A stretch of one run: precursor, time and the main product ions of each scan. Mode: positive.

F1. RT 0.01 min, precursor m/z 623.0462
289.9440:51 331.9518:89 351.9598:55 393.9710:180 413.9777:123 415.9716:108 455.9859:171 457.9831:46 475.9953:186 477.9892:400 478.9828:48 540.0061:999 541.0110:133 558.0175:302

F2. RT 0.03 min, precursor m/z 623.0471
289.9418:63 331.9521:99 351.9619:79 393.9711:180 413.9709:66 415.9739:118 455.9853:170 475.9950:189 477.9890:337 540.0054:999 541.0097:109 558.0159:303

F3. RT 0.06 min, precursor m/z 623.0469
289.9442:74 331.9534:62 351.9603:63 393.9709:181 413.9775:121 415.9692:143 455.9877:166 457.9830:55 475.9936:207 477.9868:319 540.0066:999 541.0085:128 558.0158:348

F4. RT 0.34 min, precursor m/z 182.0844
65.0385:68 77.0381:144 79.0532:27 91.0533:999 92.0564:64 94.0393:20 95.0482:242 105.0450:49 107.0483:285 117.0554:23 118.0641:41 119.0480:178 120.0527:22 123.0424:75 136.0740:86

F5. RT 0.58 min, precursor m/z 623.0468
289.9419:46 331.9536:65 351.9597:88 393.9702:157 413.9774:100 415.9720:128 455.9881:184 457.9810:47 475.9938:180 477.9897:360 478.9884:45 540.0061:999 541.0125:124 558.0165:309

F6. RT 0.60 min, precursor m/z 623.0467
289.9426:57 331.9525:94 393.9704:170 413.9731:109 415.9721:140 455.9879:157 457.9834:45 475.9933:171 477.9879:280 540.0059:999 541.0096:100 558.0179:323

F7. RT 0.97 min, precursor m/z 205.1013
91.0533:238 103.0528:32 115.0535:503 116.0571:105 117.0563:353 118.0638:999 119.0684:48 128.0479:22 130.0639:244 131.0685:29 132.0794:175 142.0640:191 143.0719:420 144.0786:197 146.0587:150 155.0593:35 159.0882:46 170.0575:51

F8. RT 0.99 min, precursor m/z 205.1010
90.0452:30 91.0532:332 103.0533:63 105.0688:22 115.0533:575 116.0580:116 117.0562:370 118.0640:999 119.0670:65 127.0533:24 130.0645:273 131.0698:29 132.0793:199 133.0838:21 142.0641:312 143.0716:479 144.0789:152 146.0591:217 155.0581:25 159.0897:21 170.0585:59

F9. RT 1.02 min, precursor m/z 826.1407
188.0694:226 189.0747:70 205.0939:113 206.0960:37 209.0836:48 249.0580:36 540.0164:37 622.0295:999 623.0347:121

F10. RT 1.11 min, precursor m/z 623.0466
289.9419:42 331.9542:99 351.9614:44 353.9534:42 393.9674:134 413.9763:89 415.9709:89 455.9887:167 457.9798:52 475.9924:200 477.9883:396 540.0057:999 541.0053:106 558.0158:292

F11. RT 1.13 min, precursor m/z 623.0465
289.9406:76 331.9546:77 351.9591:52 353.9568:58 393.9702:198 413.9766:113 415.9717:176 455.9880:184 457.9827:65 475.9924:199 477.9876:311 540.0056:999 541.0091:127 558.0167:378

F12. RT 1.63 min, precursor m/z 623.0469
331.9539:63 353.9565:52 393.9707:160 413.9746:126 415.9701:135 455.9847:148 457.9807:49 475.9968:177 477.9907:370 540.0060:999 541.0090:106 558.0138:288 559.0181:47

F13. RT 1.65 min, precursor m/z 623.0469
289.9419:59 331.9503:90 393.9719:146 395.9654:56 413.9753:108 415.9726:92 455.9875:197 457.9856:65 475.9915:173 477.9899:373 540.0063:999 541.0054:91 558.0149:294 559.0190:43

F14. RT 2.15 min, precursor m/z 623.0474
269.9338:48 289.9404:51 331.9524:80 351.9565:55 353.9543:52 373.9627:51 393.9688:185 413.9767:105 415.9721:93 455.9878:176 457.9819:47 475.9916:156 477.9877:355 478.9825:72 540.0046:999 541.0054:106 558.0187:290

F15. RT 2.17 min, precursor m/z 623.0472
331.9505:82 349.9633:45 351.9573:58 393.9673:165 395.9676:49 413.9773:112 415.9738:75 455.9847:156 457.9835:61 475.9910:193 477.9884:329 540.0059:999 541.0101:138 558.0179:329

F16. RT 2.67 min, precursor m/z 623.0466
331.9543:75 351.9582:49 393.9684:211 413.9758:109 415.9725:110 455.9878:174 457.9811:49 475.9903:212 477.9918:304 540.0046:999 541.0079:102 558.0162:368

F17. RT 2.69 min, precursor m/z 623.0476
269.9350:46 289.9417:48 291.9380:46 331.9513:100 351.9592:70 393.9700:163 413.9760:102 415.9747:118 455.9881:149 457.9869:81 475.9949:162 477.9879:388 540.0058:999 541.0085:114 558.0173:316

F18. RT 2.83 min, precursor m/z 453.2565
86.0958:183 87.0983:27 103.0556:34 120.0802:999 121.0821:90 129.1024:34 157.1321:36 158.0881:39 173.0912:50 175.1178:79 185.1266:30 201.0890:30 229.1262:27 233.1632:648 234.1668:100 243.1436:76 261.1581:229 262.1589:57 314.1669:29 428.2252:39 445.2509:331 446.2472:55

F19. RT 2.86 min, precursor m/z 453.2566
86.0959:199 102.0517:70 115.0837:46 120.0800:999 121.0838:58 185.1273:62 201.0830:57 233.1640:613 234.1678:65 261.1597:300 289.1859:70 332.1953:50 371.1988:59 445.2535:253

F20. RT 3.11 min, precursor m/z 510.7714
86.0963:100 120.0799:165 157.1323:63 175.0869:62 175.1189:87 185.1261:105 190.0841:33 217.0990:70 235.1067:999 236.1104:186 243.1431:50 263.1016:756 264.1065:127 283.1024:33 314.1808:53 376.1857:194 377.1875:39 379.7098:35 388.2264:65 445.2511:369 446.2538:103 447.2229:67

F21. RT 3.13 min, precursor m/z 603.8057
120.0800:695 169.0596:98 175.1163:152 233.1634:147 284.0874:477 302.0973:771 320.1244:89 388.2274:143 403.1613:572 404.1656:134 421.1726:255 431.1551:554 432.1584:131 445.2512:913 446.2539:164 449.1658:237 516.2448:155 534.2570:244 544.2399:238 562.2517:306 574.2937:999 575.2991:291

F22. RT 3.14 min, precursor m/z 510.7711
86.0950:255 120.0781:103 157.1304:65 175.1215:74 185.1290:135 186.1238:68 235.1063:999 236.1082:102 263.1008:857 264.1019:95 271.1430:50 283.1063:49 314.1713:104 348.1864:67 376.1877:274 377.1944:53 379.7042:57 389.2328:64 428.2197:51 445.2516:619 446.2656:69 447.2290:48

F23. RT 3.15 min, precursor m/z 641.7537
602.0216:999

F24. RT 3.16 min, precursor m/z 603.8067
120.0804:712 175.1185:182 187.0722:147 235.1053:181 263.1020:142 284.0861:504 302.0982:773 376.1823:133 403.1603:455 421.1713:361 431.1554:429 432.1553:158 445.2499:999 446.2536:246 449.1665:283 516.2536:235 534.2526:176 544.2408:540 545.2413:179 562.2580:252 574.2949:913 575.2939:214

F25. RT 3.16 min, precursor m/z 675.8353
145.0590:221 187.0702:91 274.1044:172 284.0818:67 302.1037:81 331.1295:118 331.2149:106 388.2292:150 428.1414:176 445.2514:465 446.1494:281 446.2509:68 565.2236:124 574.2932:372 575.2073:190 575.2941:189 593.2253:147 603.7881:90 645.3295:999 646.3290:277 666.8118:177 667.3102:138

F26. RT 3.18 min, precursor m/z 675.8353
145.0615:141 274.1052:284 284.0878:61 320.1219:74 331.1237:69 388.2326:106 428.1356:102 433.2094:70 445.2552:288 446.1545:223 447.1576:63 574.2908:255 575.1959:94 575.2953:101 593.2122:101 594.2230:71 604.2849:92 622.0276:136 645.3339:999 646.3332:214 647.3302:61 666.8203:74

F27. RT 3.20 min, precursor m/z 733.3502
175.1184:106 187.0705:192 242.0760:228 260.0869:125 361.1343:147 388.2292:126 389.1301:436 445.2515:607 446.1510:157 446.2544:155 543.1671:156 561.1781:325 574.2945:563 575.2936:138 632.3018:311 632.8021:232 645.3326:999 646.3335:305 690.2341:109 708.2471:213 724.3265:241 724.8301:189

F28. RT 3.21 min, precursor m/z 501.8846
120.0809:165 159.0743:126 175.0704:329 175.1180:590 264.0759:135 300.0657:506 388.2283:136 416.1415:391 416.6520:130 434.5146:188 445.2498:999 446.2568:150 457.5358:147 458.1974:156 463.5311:456 463.8605:304 464.1960:244 472.2169:131 472.6719:133 479.1168:123 495.8749:117 496.2046:124

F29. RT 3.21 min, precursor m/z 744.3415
443.2103:517 465.2278:517 489.2191:999 644.0131:776 705.9757:616

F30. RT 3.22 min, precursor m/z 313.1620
93.0688:26 103.0526:140 104.0562:22 120.0798:999 121.0824:108

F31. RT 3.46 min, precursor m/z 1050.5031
418.1926:289 431.1568:281 489.2298:915 490.2300:298 516.2490:222 534.2572:390 544.2429:507 545.2417:369 562.2454:345 602.3203:242 615.2760:532 616.2797:261 633.2885:905 634.2910:415 734.3392:213 744.3282:447 762.3324:999 763.3328:491 858.3715:279 876.3567:390 933.4058:318 1032.4573:644

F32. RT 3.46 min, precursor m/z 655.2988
72.0815:162 118.0844:175 172.0716:117 175.0703:208 175.1065:999 187.0709:124 203.0692:136 232.1288:468 242.0783:158 271.1408:297 289.1525:421 290.1486:157 301.1143:128 389.1281:173 400.1818:124 418.1918:509 489.2286:701 490.2303:122 504.2520:115 539.7111:119 561.1786:199 602.3165:271

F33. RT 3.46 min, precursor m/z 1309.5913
489.2356:508 602.3170:575 749.3831:336 821.3361:818 822.3235:380 892.3606:659 893.3691:256 1021.4221:999 1022.4031:301 1078.4320:429 1148.0275:256 1192.4464:278

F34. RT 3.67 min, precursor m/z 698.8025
120.0794:647 121.0814:37 177.0856:999 178.0886:64 207.1111:63 235.1060:143 240.1326:45 268.1271:50 324.1541:309 325.1576:66 382.1703:90 430.1566:40 439.1939:35 471.2180:38 497.1956:92 498.1980:41 602.2345:37 611.2429:131 645.7571:36 654.2666:70 654.7637:66 657.2958:32

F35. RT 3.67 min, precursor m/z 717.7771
120.0810:301 177.0864:280 324.1572:213 382.1822:142 469.6696:484 470.1644:349 527.1664:298 629.7186:332 653.2522:149 659.7358:253 673.2297:286 673.7527:140 674.2277:193 682.2383:999 682.7435:501 683.2365:286 683.7290:178 700.7439:166 708.7535:309 709.2485:648 709.7549:694 710.7606:457

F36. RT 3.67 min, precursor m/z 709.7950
120.0802:822 159.0740:61 177.0863:999 178.0891:106 235.1068:149 306.1434:89 324.1557:300 346.1364:150 382.1712:88 497.2023:86 534.2090:68 548.7054:69 550.2220:136 621.7377:77 622.2381:80 622.7428:69 665.2525:126 665.7522:104 679.2710:91 700.7636:81 701.2654:97 701.7625:101

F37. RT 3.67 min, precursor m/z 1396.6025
657.2883:429 658.3010:119 740.2851:204 786.3336:121 869.3266:539 870.3379:164 926.3452:366 927.3604:156 1045.4185:168 1073.4225:999 1074.4197:544 1075.4329:189 1076.4329:86 1220.4901:993 1221.4962:599 1222.4971:239 1307.5201:366 1308.5210:221 1309.5160:91 1378.5725:139 1379.5397:198 1380.5457:182

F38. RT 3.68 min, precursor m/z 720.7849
120.0799:33 469.6648:23 682.2437:39 682.7440:29 709.2524:42 709.7510:31 717.7603:999 718.2617:893 718.7630:351 719.2641:135

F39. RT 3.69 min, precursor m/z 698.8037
90.0530:44 120.0799:571 121.0808:39 177.0857:999 178.0887:81 207.1116:61 235.1058:145 240.1348:65 268.1286:49 324.1546:253 325.1573:75 382.1732:102 497.1959:128 498.1994:47 510.2380:38 528.2426:39 610.7433:42 611.2417:91 611.7493:35 612.2197:38 654.2653:37 654.7592:45

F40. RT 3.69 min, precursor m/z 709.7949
120.0793:614 121.0828:78 177.0852:999 178.0917:77 207.1107:88 235.1059:114 268.1331:84 324.1499:163 325.1613:102 346.1375:101 475.1601:72 550.2306:127 576.7086:82 621.7435:84 622.2341:78 642.7531:73 665.2578:144 665.7593:128 679.2684:108 692.2545:78 692.7650:83 700.7811:91

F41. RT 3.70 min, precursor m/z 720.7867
177.0855:46 268.1328:26 469.6630:61 470.1656:22 527.1778:39 527.6744:41 584.6950:20 673.7324:21 682.2427:37 682.7504:37 683.2396:37 708.7526:32 709.2428:23 709.7379:41 717.7591:827 718.2584:999 718.7578:582 719.2607:221

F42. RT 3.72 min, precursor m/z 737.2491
378.0113:55 644.0078:999 645.0099:174

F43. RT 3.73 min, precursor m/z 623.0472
331.9549:82 351.9611:88 393.9668:151 413.9766:109 415.9736:119 455.9881:117 457.9891:63 475.9947:161 477.9889:344 540.0057:999 541.0090:118 558.0153:289

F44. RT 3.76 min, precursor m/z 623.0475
120.0798:57 291.9384:56 331.9568:77 351.9593:51 393.9685:195 413.9760:123 415.9739:116 455.9880:155 457.9809:49 475.9920:150 477.9903:359 540.0057:999 541.0024:101 558.0154:322

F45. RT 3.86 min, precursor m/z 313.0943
65.0386:61 82.0249:41 84.9590:45 92.0491:495 93.0520:36 108.0427:762 109.0472:73 124.0495:88 126.0662:38 154.0588:168 155.0664:57 156.0108:432 156.0759:999 156.8900:34 157.0508:35 157.0784:40 172.0701:55 173.0597:115 218.0207:103 230.0822:73 245.0992:65 311.0865:39

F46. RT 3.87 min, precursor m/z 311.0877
65.0373:56 80.0486:30 92.0486:398 93.0535:26 99.0538:28 108.0436:652 109.0470:42 110.0590:21 124.0499:35 125.0575:22 127.0486:57 141.0525:98 154.0608:152 155.0677:52 156.0098:263 156.0756:999 157.0469:37 157.0785:92 173.0576:141 218.0219:72 230.0789:42 245.1020:67

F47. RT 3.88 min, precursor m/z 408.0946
230.0369:149 232.0546:57 258.0310:275 259.0315:107 260.0236:106 286.0249:999 287.0307:312 288.0254:240 289.0287:53 341.2332:65 359.2433:65 408.0901:80

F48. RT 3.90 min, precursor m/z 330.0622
108.0458:525 156.0121:159 156.0754:999 230.0433:159 237.0071:178 255.1098:199 311.0782:213

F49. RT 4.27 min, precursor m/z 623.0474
331.9532:61 351.9613:56 393.9717:180 413.9785:124 415.9733:195 455.9848:147 457.9845:45 475.9955:219 477.9886:386 478.9884:68 540.0046:999 541.0120:137 558.0165:300 559.0236:62

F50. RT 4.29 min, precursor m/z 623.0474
331.9529:84 351.9586:72 393.9708:186 413.9776:111 415.9721:182 455.9887:137 457.9797:47 475.9930:190 477.9886:327 540.0067:999 541.0103:122 558.0172:303

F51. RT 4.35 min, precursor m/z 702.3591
136.0766:61 221.1294:133 226.9498:77 249.1206:55 590.9786:61 622.0250:78 644.0134:999 645.0118:154

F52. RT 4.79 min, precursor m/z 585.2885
189.1018:41 227.1148:77 239.1183:46 267.1117:129 282.1108:82 285.1223:713 286.1237:142 287.1376:248 288.1393:50 297.1190:46 299.1373:999 300.1443:99 301.1462:66 490.2126:63 491.2148:39 495.2197:62 524.2607:46 532.2158:41 550.2303:69 567.2567:50 568.2435:525 569.2471:230

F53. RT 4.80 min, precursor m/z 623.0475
291.9342:43 331.9530:108 351.9601:54 393.9698:186 413.9760:75 415.9737:113 455.9863:177 457.9799:58 475.9939:168 477.9876:340 478.9846:63 540.0055:999 541.0096:108 558.0182:261

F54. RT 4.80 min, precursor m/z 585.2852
241.1324:78 267.1112:180 281.1265:52 282.1142:103 283.1111:57 285.1218:761 286.1271:218 287.1384:479 297.1202:52 299.1388:999 300.1443:239 301.1533:96 397.1729:60 456.1906:54 490.2140:77 495.2103:59 508.2172:87 532.2293:59 550.2361:73 568.2414:469 569.2501:179 570.2526:92

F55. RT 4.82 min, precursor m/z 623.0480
125.9894:45 289.9423:46 309.9474:40 331.9528:70 351.9577:61 393.9712:171 413.9774:128 415.9707:112 455.9875:194 457.9823:50 475.9953:181 477.9883:315 540.0057:999 541.0067:99 558.0177:269

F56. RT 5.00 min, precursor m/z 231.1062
115.0530:412 116.0565:49 128.0602:182 129.0681:121 141.0684:392 142.0764:347 143.0482:65 143.0809:54 144.0560:36 152.0604:381 153.0688:599 154.0758:430 155.0498:55 155.0843:181 158.0712:177 169.0635:328 170.0712:999 171.0746:109 181.0735:79 184.0891:75 185.0951:540 186.0971:69

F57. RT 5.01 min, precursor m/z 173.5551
56.9626:106 88.0133:64 100.9896:58 110.9742:144 111.9806:95 115.0531:881 116.0564:141 120.0014:62 128.0613:134 128.9871:54 132.0023:84 141.0690:138 143.0466:144 152.0626:46 153.0673:158 154.0744:151 155.0480:50 158.0709:999 159.0727:101 169.0629:134 170.0699:224 171.0810:108

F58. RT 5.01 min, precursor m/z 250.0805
70.9797:55 112.9899:22 115.0537:59 128.0641:29 142.0771:23 153.0703:48 154.0756:127 155.0835:42 158.0717:329 159.0725:22 170.0712:229 171.0791:22 185.0954:999 186.0981:95 223.0434:84 224.0432:26 225.0205:22 227.0410:37 231.1021:20 239.0361:32 241.0190:27 241.0533:58

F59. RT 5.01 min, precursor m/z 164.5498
84.9570:85 110.9743:190 111.9806:52 115.0533:999 116.0557:129 128.0590:164 129.0695:61 141.0662:51 142.0764:114 143.0482:164 152.0615:88 153.0679:210 154.0770:96 155.0570:38 155.0841:138 158.0719:808 159.0753:170

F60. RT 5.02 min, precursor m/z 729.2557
269.0484:115 287.0581:87 305.0695:66 323.0793:118 324.0854:21 499.1418:588 500.1463:195 501.1458:26 517.1533:999 518.1572:274 519.1583:58

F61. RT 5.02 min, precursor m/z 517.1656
170.0723:92 185.0947:999 186.0993:199 257.0461:43 269.0482:147 287.0340:60 287.0553:115 287.1329:49 426.1302:52

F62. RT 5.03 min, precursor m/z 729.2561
269.0476:117 275.0622:37 287.0598:94 305.0678:82 323.0801:121 324.0836:22 499.1429:643 500.1462:180 501.1476:36 517.1531:999 518.1562:311 519.1581:56

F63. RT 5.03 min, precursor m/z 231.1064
115.0532:324 128.0609:125 129.0676:105 141.0687:301 142.0766:233 143.0484:45 143.0811:34 151.0556:31 152.0609:285 153.0683:423 154.0763:485 155.0506:45 155.0843:202 156.0874:35 158.0708:137 169.0636:200 170.0716:999 171.0750:140 179.0585:30 181.0755:87 185.0950:558 186.0980:65

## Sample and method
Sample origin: Homo sapiens
Mass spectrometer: maXis
Material: blood serum
Clinical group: inflammatory bowel disease
Dataset: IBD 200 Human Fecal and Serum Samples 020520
